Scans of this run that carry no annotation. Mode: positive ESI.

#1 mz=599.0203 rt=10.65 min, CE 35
peaks = {343.1670: 999, 448.2552: 916, 532.4431: 858, 437.0704: 852, 238.0762: 830, 70.9167: 828, 153.8247: 820, 160.8476: 795, 562.3065: 776, 301.9968: 745}

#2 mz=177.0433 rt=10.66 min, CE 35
peaks = {149.0233: 999, 76.9285: 146, 153.9756: 89, 154.0112: 88, 135.9652: 78, 131.0851: 47, 89.9988: 40, 153.9371: 39, 85.8922: 37, 64.8843: 37, 97.0189: 34}

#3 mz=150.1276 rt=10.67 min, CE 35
peaks = {150.1277: 999, 135.1042: 23}

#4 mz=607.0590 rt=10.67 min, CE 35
peaks = {179.0404: 999, 177.0433: 790, 338.0498: 733, 340.0471: 611, 287.0438: 596, 88.0640: 595, 285.0468: 588, 181.0374: 256, 283.0495: 232, 90.0611: 220, 342.0445: 214, 71.0377: 151, 180.2287: 98, 534.8948: 96, 115.9090: 94, 420.4546: 94, 300.9889: 92, 560.0281: 92}

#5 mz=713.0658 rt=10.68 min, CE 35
peaks = {179.0404: 999, 177.0434: 910, 285.0467: 770, 338.0497: 745, 340.0470: 650, 287.0435: 453, 88.0641: 419, 283.0497: 315, 181.0376: 219, 336.0522: 215, 71.0377: 178, 342.0437: 127, 90.0611: 121, 393.0501: 89, 289.0403: 67, 232.0441: 65, 73.0348: 63, 391.0529: 60, 301.9719: 57, 230.0467: 56, 105.0903: 43, 339.0467: 39, 196.0670: 36, 124.0406: 35, 107.0874: 31, 243.8048: 28, 126.0374: 28, 55.0442: 27}

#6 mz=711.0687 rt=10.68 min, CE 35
peaks = {177.0434: 999, 338.0498: 816, 285.0467: 705, 179.0404: 651, 283.0495: 478, 336.0529: 402, 88.0641: 364, 340.0473: 282, 287.0435: 205, 71.0377: 181, 230.0465: 77, 90.0611: 67, 181.0375: 61, 105.0904: 54, 232.0431: 52, 391.0526: 50, 389.0572: 42, 73.0348: 29, 226.8100: 29, 449.2434: 26, 656.1532: 26, 124.0404: 23, 196.0670: 22, 446.0518: 22, 190.8691: 21}

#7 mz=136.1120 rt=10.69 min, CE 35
peaks = {136.1121: 999, 121.0889: 18}

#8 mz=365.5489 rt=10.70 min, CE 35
peaks = {218.7542: 999, 193.1338: 484, 198.8241: 342, 257.1279: 336, 193.8007: 329, 179.0409: 328, 104.1431: 314, 95.1061: 309, 106.9092: 307, 100.0672: 303, 52.0596: 293}

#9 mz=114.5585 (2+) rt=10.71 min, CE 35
peaks = {72.0814: 999, 218.2624: 166, 98.0968: 155, 70.0657: 135, 69.0705: 131, 96.0811: 128, 79.0548: 126, 85.0764: 114, 68.0501: 65, 111.4793: 63, 96.7617: 61, 72.0450: 60, 86.0607: 60, 55.0550: 59, 148.0929: 57, 135.0785: 56, 95.6528: 55, 63.9578: 55, 147.2201: 54, 86.6869: 54, 66.4096: 54, 158.5023: 53, 62.6103: 52, 58.5580: 52, 140.3411: 48, 57.8982: 45}

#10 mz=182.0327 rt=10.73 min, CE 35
peaks = {136.0010: 999, 117.9906: 664, 159.0169: 216, 141.0063: 107, 99.9803: 80, 58.9541: 69, 99.9710: 23, 182.0328: 17, 154.0103: 15}

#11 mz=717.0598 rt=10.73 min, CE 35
peaks = {179.0405: 999, 340.0472: 785, 287.0437: 769, 181.0375: 566, 342.0441: 564, 285.0467: 449, 177.0435: 428, 289.0408: 394, 88.0642: 357, 338.0498: 330, 90.0611: 246, 71.0377: 163, 344.0414: 138, 73.0348: 111, 183.0349: 82, 283.0502: 73, 232.0435: 73, 291.0379: 55, 234.0409: 54, 105.0903: 35, 612.6053: 32, 111.0672: 31, 56.0117: 27, 75.9641: 26, 345.0002: 26, 387.6888: 26, 236.0385: 25, 275.3001: 25}

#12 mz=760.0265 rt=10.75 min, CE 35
peaks = {219.0594: 999, 236.9861: 387, 64.0958: 296, 565.5183: 280, 145.8313: 274, 143.8815: 265, 206.9258: 249}

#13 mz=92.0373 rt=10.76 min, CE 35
peaks = {52.0190: 999, 65.0268: 251, 57.0067: 100, 54.9798: 93, 66.0220: 91}

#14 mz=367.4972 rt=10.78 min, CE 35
peaks = {216.9720: 999, 216.9587: 565, 364.8004: 277, 314.2189: 257, 280.7799: 249, 330.8537: 237, 199.7791: 236, 51.9580: 225, 177.8115: 223, 165.0549: 221, 146.1589: 220}

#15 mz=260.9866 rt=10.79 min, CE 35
peaks = {216.8169: 999, 95.0496: 531, 243.0869: 303, 214.9567: 180, 203.8153: 171, 185.0443: 150, 97.8952: 147, 191.9397: 143, 111.0605: 140, 146.9226: 139, 96.0047: 138}

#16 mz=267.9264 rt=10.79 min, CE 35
peaks = {221.2201: 999, 64.0876: 872, 169.8249: 851, 118.0504: 826}

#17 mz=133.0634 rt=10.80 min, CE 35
peaks = {74.9317: 999, 88.0222: 395, 72.0815: 321, 72.8873: 199}

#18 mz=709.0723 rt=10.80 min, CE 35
peaks = {177.0434: 999, 336.0528: 696, 283.0497: 666, 338.0498: 602, 285.0466: 472, 88.0641: 377, 179.0405: 319, 71.0377: 149, 230.0468: 60, 391.0530: 30, 232.0432: 29, 90.0611: 29, 105.0905: 29, 124.0404: 26, 389.0571: 25, 337.0508: 24, 551.3022: 18, 425.7847: 17, 458.3127: 16, 577.5646: 15, 56.0612: 14}

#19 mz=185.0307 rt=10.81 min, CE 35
peaks = {138.9986: 999, 137.9981: 643, 120.9882: 477, 95.0496: 339, 119.9877: 249, 162.0149: 200, 144.0044: 118, 61.9519: 104, 161.0141: 93, 143.0038: 62, 60.9512: 57, 112.9425: 42, 78.9611: 42, 102.9780: 42, 110.9734: 40, 79.0242: 36}

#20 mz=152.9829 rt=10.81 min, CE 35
peaks = {130.0168: 999, 148.0273: 874, 137.8811: 796, 63.8851: 787, 102.0221: 775, 98.8705: 721, 64.0152: 711, 135.0806: 700, 120.0330: 633}

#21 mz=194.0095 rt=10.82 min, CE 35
peaks = {72.0815: 999, 135.0441: 794, 123.0114: 376, 58.0659: 206, 147.0802: 120, 149.0598: 74, 57.0017: 69, 107.0304: 58, 95.9984: 57, 170.0606: 56}

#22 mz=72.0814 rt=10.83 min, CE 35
peaks = {72.0815: 999, 55.0550: 159, 57.0581: 58, 53.0394: 9}

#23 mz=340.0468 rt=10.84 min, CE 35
peaks = {179.0406: 999, 181.0374: 558, 177.0437: 465, 71.0377: 442, 188.1842: 369, 58.0252: 366, 136.1193: 364, 88.0644: 353, 59.0773: 319}

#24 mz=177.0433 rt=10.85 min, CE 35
peaks = {149.0233: 999, 76.9285: 163, 153.9758: 87, 121.0286: 57, 153.9375: 46, 118.0584: 38, 135.9653: 35, 72.0817: 32, 118.9355: 31, 50.9589: 28, 129.0512: 27}

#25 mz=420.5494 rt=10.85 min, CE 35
peaks = {171.1378: 999, 301.9983: 573, 265.8046: 189, 98.8919: 186, 262.0569: 180, 199.9876: 175, 326.7447: 175, 63.9838: 169, 90.0904: 166, 341.1830: 166, 50.9112: 160, 59.9289: 147, 123.9534: 145}

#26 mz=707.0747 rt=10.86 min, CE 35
peaks = {336.0530: 999, 177.0435: 799, 283.0496: 736, 88.0641: 258, 71.0378: 76, 230.0461: 45, 401.2536: 41, 275.8748: 38, 232.0664: 37, 238.1646: 36, 464.9904: 35, 281.7536: 35, 161.1019: 34, 510.3094: 33, 467.7635: 33}

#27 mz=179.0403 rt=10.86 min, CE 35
peaks = {117.0546: 999, 115.0116: 563, 133.0220: 524, 154.0693: 193, 55.0550: 192, 57.0342: 189}

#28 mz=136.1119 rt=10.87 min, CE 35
peaks = {136.1121: 999, 121.0887: 20}

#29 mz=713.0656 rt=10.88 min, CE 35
peaks = {179.0406: 999, 338.0503: 999, 285.0469: 968, 177.0436: 927, 340.0473: 789, 287.0439: 588, 88.0642: 557, 283.0498: 356, 336.0531: 265, 90.0612: 224, 181.0374: 222, 71.0378: 189, 342.0443: 144, 289.0415: 76, 391.0541: 70, 73.0348: 59, 232.0443: 57, 393.0518: 51, 230.0471: 44, 565.9589: 38, 105.0904: 36, 448.0504: 35, 66.9797: 31, 327.2837: 31, 72.9139: 29, 428.1970: 28, 321.0541: 28, 324.9929: 28}

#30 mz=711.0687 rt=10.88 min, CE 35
peaks = {177.0434: 999, 338.0498: 898, 285.0468: 794, 179.0405: 635, 283.0498: 497, 336.0529: 476, 88.0641: 398, 340.0472: 303, 287.0436: 235, 71.0377: 135, 391.0535: 76, 90.0611: 74, 181.0376: 71, 232.0436: 52, 73.0347: 44, 230.0467: 41, 124.0406: 34, 444.0537: 29, 105.0905: 27, 194.0703: 26, 584.7959: 23, 446.0536: 23, 595.5566: 22, 224.9684: 22, 563.9136: 21, 347.8261: 20, 90.9133: 20, 180.0965: 19}

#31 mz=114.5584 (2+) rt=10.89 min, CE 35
peaks = {72.0814: 999, 218.6708: 271, 98.0967: 185, 96.0813: 129, 79.0548: 125, 70.0658: 114, 85.0767: 98, 69.0705: 82, 55.0550: 77, 59.0611: 75, 58.0659: 72, 97.0651: 60, 69.2989: 59, 78.9180: 56, 82.3582: 55, 170.4466: 55, 195.2340: 52, 82.3554: 51, 212.2386: 51, 116.9694: 50, 203.6362: 50, 135.1154: 50, 168.0976: 49, 97.0850: 49, 188.4187: 48, 193.3457: 47, 52.2100: 47, 66.6040: 46}

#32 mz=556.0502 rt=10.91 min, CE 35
peaks = {217.1738: 999, 359.9219: 167, 98.6237: 166, 56.2203: 165, 123.6511: 163, 368.5649: 160, 54.7427: 155, 59.1522: 150, 92.5973: 146, 107.6640: 146, 79.1250: 143, 52.7106: 142, 357.5615: 142, 72.3519: 140, 59.6467: 132, 63.9750: 132, 61.4927: 129}

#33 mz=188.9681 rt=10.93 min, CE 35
peaks = {159.1493: 999, 165.0800: 484, 122.9526: 464}

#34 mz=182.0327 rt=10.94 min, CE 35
peaks = {136.0010: 999, 117.9907: 724, 159.0170: 214, 141.0064: 117, 99.9803: 84, 58.9541: 79, 99.9710: 34, 154.0104: 27, 177.0264: 14, 182.0327: 12}

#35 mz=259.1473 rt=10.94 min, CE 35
peaks = {189.9422: 999, 212.9599: 853, 212.9514: 770, 235.9690: 601, 213.9549: 446, 127.9878: 359, 79.0553: 353, 51.0355: 342, 147.0558: 320, 188.9429: 316, 94.9072: 314, 83.8798: 311, 132.0234: 290, 58.8916: 270}

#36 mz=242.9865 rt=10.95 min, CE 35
peaks = {218.2592: 999, 95.0495: 766, 226.1796: 475, 193.9913: 322, 152.9651: 258, 118.0274: 253, 196.9899: 217, 79.1069: 198, 167.0345: 191}

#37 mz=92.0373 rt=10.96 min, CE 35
peaks = {52.0190: 999, 65.0267: 243, 92.0373: 181, 66.0219: 178, 77.0320: 80, 60.9721: 74}

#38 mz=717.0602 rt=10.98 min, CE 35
peaks = {179.0405: 999, 340.0471: 867, 287.0437: 838, 342.0443: 732, 181.0376: 587, 285.0467: 406, 289.0410: 393, 177.0435: 374, 88.0641: 334, 90.0612: 318, 338.0499: 317, 71.0377: 206, 344.0413: 158, 73.0348: 121, 283.0497: 98, 232.0440: 83, 183.0348: 78, 291.0374: 64, 336.0542: 60, 548.0452: 45, 421.4119: 43, 417.4294: 41, 168.9134: 41, 72.9060: 41, 214.2281: 36, 162.0211: 36, 71.0829: 36, 121.1507: 34}

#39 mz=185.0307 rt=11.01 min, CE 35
peaks = {138.9985: 999, 137.9982: 596, 120.9882: 584, 119.9879: 333, 162.0149: 280, 95.0494: 122, 144.0044: 118, 161.0140: 110, 143.0034: 70, 74.9315: 62, 61.9518: 48, 60.9511: 40, 102.9780: 37, 163.0826: 37, 103.9867: 36, 68.0687: 31, 64.0856: 30, 64.9459: 29}

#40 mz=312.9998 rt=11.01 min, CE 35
peaks = {91.0549: 999, 149.0235: 357, 266.8283: 242, 193.1334: 190, 308.0556: 185, 124.8725: 182, 211.9582: 175, 214.0070: 170, 213.7913: 165, 203.8365: 160, 232.8085: 155, 91.0739: 153, 229.1077: 146, 101.9071: 146, 100.9915: 142}

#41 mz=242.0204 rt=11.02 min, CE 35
peaks = {195.9885: 999, 177.9786: 535, 180.1749: 433, 226.1804: 428, 172.9731: 413, 195.9709: 398, 170.9759: 272, 154.9623: 268, 218.9868: 248, 172.1166: 244, 98.0972: 163, 139.9075: 157, 73.0803: 141, 99.8980: 135}

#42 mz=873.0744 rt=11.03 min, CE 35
peaks = {220.9893: 999, 220.9775: 989, 285.0468: 726, 841.4855: 669, 628.2966: 660, 646.7692: 642, 258.7443: 614, 126.9043: 573, 108.0283: 560, 433.6557: 523, 220.2413: 522, 644.6546: 519, 335.7009: 508}

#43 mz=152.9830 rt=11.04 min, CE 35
peaks = {60.0770: 999, 56.9655: 769, 130.0168: 759, 67.0297: 722, 64.0137: 543, 125.0706: 534, 134.1534: 486, 57.0730: 473, 118.9655: 457}

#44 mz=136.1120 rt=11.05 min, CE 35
peaks = {136.1121: 999, 121.0886: 19}

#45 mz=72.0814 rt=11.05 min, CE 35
peaks = {72.0815: 999, 55.0550: 186, 57.0581: 68, 56.0503: 7}

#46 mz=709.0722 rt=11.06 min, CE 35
peaks = {177.0434: 999, 336.0528: 797, 283.0498: 726, 338.0498: 685, 285.0462: 435, 88.0641: 350, 179.0402: 292, 71.0377: 173, 90.0610: 76, 95.1161: 72, 706.9669: 67, 308.2206: 67, 396.0514: 64, 478.1452: 64, 133.1638: 63, 341.2950: 61, 411.0197: 61, 166.0672: 59}

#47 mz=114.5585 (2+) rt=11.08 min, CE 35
peaks = {72.0814: 999, 98.0968: 147, 79.0547: 110, 55.0550: 108, 220.1274: 104, 85.0765: 99, 96.0812: 88, 70.0658: 86, 59.0612: 74, 58.0659: 60, 105.0993: 49, 196.2610: 48, 55.1941: 47, 89.1554: 45, 66.5464: 44, 102.6133: 43, 78.9279: 42, 66.4190: 42, 58.2535: 39, 72.9738: 39, 125.6164: 39, 55.9741: 39, 72.3777: 38, 206.7758: 38, 92.8158: 38}

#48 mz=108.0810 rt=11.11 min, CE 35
peaks = {108.0812: 999, 98.9357: 15}

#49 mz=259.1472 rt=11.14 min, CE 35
peaks = {212.9520: 999, 235.9683: 498, 230.9633: 229, 189.9422: 168, 211.9571: 58, 212.9762: 55, 213.9543: 54, 217.1582: 48, 235.9357: 45, 188.9417: 44, 175.1122: 30, 190.9924: 28, 235.9900: 27, 162.9764: 25, 80.9547: 25, 236.9694: 25, 83.1173: 24, 108.0011: 23, 188.2436: 22, 118.0347: 22, 51.0606: 20, 51.0620: 20}

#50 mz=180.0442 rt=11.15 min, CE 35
peaks = {136.0009: 999, 117.9906: 725, 159.0168: 231, 141.0064: 122, 154.0102: 99, 99.9803: 96, 99.9710: 70, 58.9541: 68, 177.0261: 56, 153.0095: 18, 134.9989: 18, 159.0613: 13, 56.9655: 10}

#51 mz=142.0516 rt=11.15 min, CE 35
peaks = {137.0017: 999, 118.9912: 388, 59.9549: 212, 136.0009: 190, 137.9984: 92, 58.9540: 80, 117.9906: 74, 119.0359: 45, 112.8887: 28}

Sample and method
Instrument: Q Exactive
Run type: blank
Method: HILIC positive mode DDA
Dataset: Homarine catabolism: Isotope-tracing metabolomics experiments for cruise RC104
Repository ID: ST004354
